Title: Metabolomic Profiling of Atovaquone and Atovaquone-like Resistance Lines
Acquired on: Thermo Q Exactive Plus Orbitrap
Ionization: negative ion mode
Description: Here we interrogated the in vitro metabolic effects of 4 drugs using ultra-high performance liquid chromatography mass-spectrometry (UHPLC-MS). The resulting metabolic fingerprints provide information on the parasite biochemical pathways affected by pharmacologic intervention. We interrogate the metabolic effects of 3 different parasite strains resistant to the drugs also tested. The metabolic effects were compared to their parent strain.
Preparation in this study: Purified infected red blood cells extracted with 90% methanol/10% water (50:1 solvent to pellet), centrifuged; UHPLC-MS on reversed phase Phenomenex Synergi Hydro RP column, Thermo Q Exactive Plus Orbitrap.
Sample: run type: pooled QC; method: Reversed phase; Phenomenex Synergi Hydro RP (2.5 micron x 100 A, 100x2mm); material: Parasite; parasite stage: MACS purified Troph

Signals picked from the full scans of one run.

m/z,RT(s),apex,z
116.921,545,1.2e5,-
159.939,545,9.2e4,-
219.143,547,4.7e5,-
192.088,547,9.2e4,-
115.040,550,6.5e5,1
104.043,550,3.0e5,-
85.029,550,1.2e5,-
176.002,550,9.8e4,-
197.043,550,1.3e5,-
114.934,550,1.2e5,-
102.020,550,9.4e4,-
190.994,551,1.2e5,-
251.015,552,2.7e5,1
154.996,553,3.4e5,-
197.007,553,6.6e5,1
206.967,553,2.5e5,-
199.022,553,1.0e5,-
100.934,554,6.1e5,-
213.038,554,5.9e5,1
144.967,554,4.1e5,1
171.986,554,3.0e5,-
244.998,554,2.3e5,1
267.065,554,2.0e5,-
246.135,554,1.4e5,-
184.986,554,1.0e5,-
327.001,554,1.0e5,-
211.011,556,4.4e5,1
157.123,556,3.4e5,-
171.139,556,1.9e5,1
245.114,556,9.6e4,-
760.079,560,1.5e5,-
698.079,561,1.2e5,-
711.090,561,9.4e4,2
540.031,562,2.4e5,1
601.078,562,1.5e5,2
744.105,565,2.2e5,-
229.012,567,1.4e5,-
194.095,570,7.1e5,1
178.973,570,6.3e5,1
171.028,570,4.6e5,-
143.991,570,2.8e5,-
116.973,570,2.3e5,-
113.022,570,2.3e5,-
134.895,570,2.1e5,-
160.999,570,1.6e5,-
222.999,570,1.4e5,-
306.050,570,1.3e5,-
188.018,570,1.3e5,-
157.048,570,1.2e5,-
229.069,570,1.1e5,-
154.928,570,1.1e5,-
364.119,570,1.1e5,1
118.970,570,9.1e4,-
469.064,571,9.6e4,-
320.093,578,2.6e5,1
204.124,583,1.8e5,-
297.067,583,1.4e5,1
144.030,587,2.0e5,-
245.114,599,2.5e5,1
148.007,599,2.0e5,-
145.051,601,5.8e5,1
269.103,603,1.5e5,1
329.125,603,3.1e5,1
205.029,603,2.2e5,1
305.080,603,1.3e5,1
213.017,606,4.2e5,1
373.308,607,3.1e5,-
260.976,607,1.2e5,-
313.081,608,4.8e5,1
282.169,614,1.5e5,-
405.032,614,1.9e5,1
334.141,614,9.1e4,-
372.171,615,3.9e5,-
306.229,616,1.7e5,-
275.203,616,1.1e5,-
272.140,617,9.7e4,-
267.096,619,2.3e5,1
310.169,620,3.6e5,-
378.188,620,2.4e5,1
216.188,621,1.2e5,-
340.211,621,1.0e5,-
274.203,622,3.0e5,-
429.370,622,1.7e5,1
298.164,622,9.7e4,-
276.199,622,4.5e5,-
451.352,622,1.2e5,-
133.051,623,1.2e5,-
297.188,624,2.3e5,-
170.082,629,1.2e5,-
384.033,632,1.3e5,-
445.008,632,9.8e4,-
348.038,632,9.8e4,-
369.022,633,5.2e5,1
695.088,633,1.9e5,1
445.017,633,1.2e5,-
485.135,634,1.4e5,1
171.066,635,1.4e5,-
256.996,636,1.5e5,-
181.010,637,3.0e5,-
129.056,637,3.0e5,1
305.023,637,3.0e5,-
174.993,637,2.7e5,-
189.008,637,2.3e5,-
209.005,637,2.1e5,-
267.046,637,2.0e5,1
337.045,637,1.3e5,-
255.010,637,1.1e5,-
263.013,637,9.3e4,-
352.159,637,1.1e5,-
199.059,639,5.1e5,1
265.169,639,1.1e5,-
259.130,639,3.8e5,1
289.214,640,3.8e5,-
171.066,640,6.4e5,1
505.167,640,2.5e5,1
196.134,640,1.0e5,-
343.260,640,9.2e4,-
210.150,641,6.6e5,1
540.206,641,6.5e5,1
635.124,641,4.6e5,1
145.051,641,4.4e5,1
206.119,641,4.4e5,1
199.001,641,3.7e5,-
343.041,641,2.9e5,-
229.012,641,2.7e5,-
341.318,641,2.6e5,1
513.210,641,2.6e5,1
127.040,641,2.5e5,-
801.251,641,2.1e5,1
285.255,641,1.9e5,1
415.035,641,1.3e5,-
245.043,641,9.9e4,-
584.233,641,9.9e4,1
344.245,641,9.7e4,-
162.931,641,9.6e4,-
127.077,641,9.2e4,-
237.092,642,6.5e5,1
117.929,642,4.3e5,1
230.022,642,3.1e5,1
159.939,642,2.9e5,-
132.924,642,2.8e5,-
131.944,642,2.6e5,-
136.077,642,1.9e5,-
158.527,642,1.8e5,-
114.934,642,1.8e5,-
288.182,642,1.7e5,-
579.104,642,1.6e5,-
237.020,642,1.5e5,-
359.292,642,1.4e5,1
341.026,642,1.4e5,-
657.106,642,1.4e5,1
161.936,642,1.3e5,-
204.943,642,1.2e5,-
155.463,642,1.2e5,-
342.229,642,1.1e5,-
128.950,642,1.1e5,-
230.869,642,1.0e5,-
118.927,642,1.0e5,-
159.023,642,9.9e4,-
113.926,642,9.9e4,-
577.088,642,9.3e4,-
190.018,642,9.1e4,-
384.149,642,2.0e5,1
354.138,642,1.3e5,-
581.153,642,1.0e5,-
275.045,643,1.2e5,-
336.032,643,1.1e5,-
415.026,643,4.0e5,1
158.939,643,1.5e5,-
343.033,643,1.0e5,-
254.959,644,1.6e5,-
374.993,645,6.2e5,1
261.030,645,4.1e5,1
284.991,645,3.5e5,1
201.026,645,3.4e5,1
220.996,645,3.1e5,1
247.014,645,1.3e5,-
220.960,645,1.2e5,-
318.974,645,1.0e5,-
381.010,645,2.8e5,1
192.959,645,1.8e5,-
390.144,645,1.5e5,1
238.969,645,1.2e5,-
456.996,645,1.2e5,1
392.965,645,1.2e5,-
372.171,646,7.2e5,1
316.979,646,2.6e5,-
358.155,646,1.1e5,-
454.174,646,1.5e5,1
352.065,648,2.6e5,-
423.153,648,2.5e5,1
117.032,653,9.4e4,-
214.988,654,5.7e5,1
296.991,654,1.9e5,1
275.009,654,1.8e5,1
174.978,654,1.5e5,-
257.028,655,7.0e5,1
332.147,655,3.1e5,1
185.007,655,2.1e5,1
243.049,655,1.9e5,1
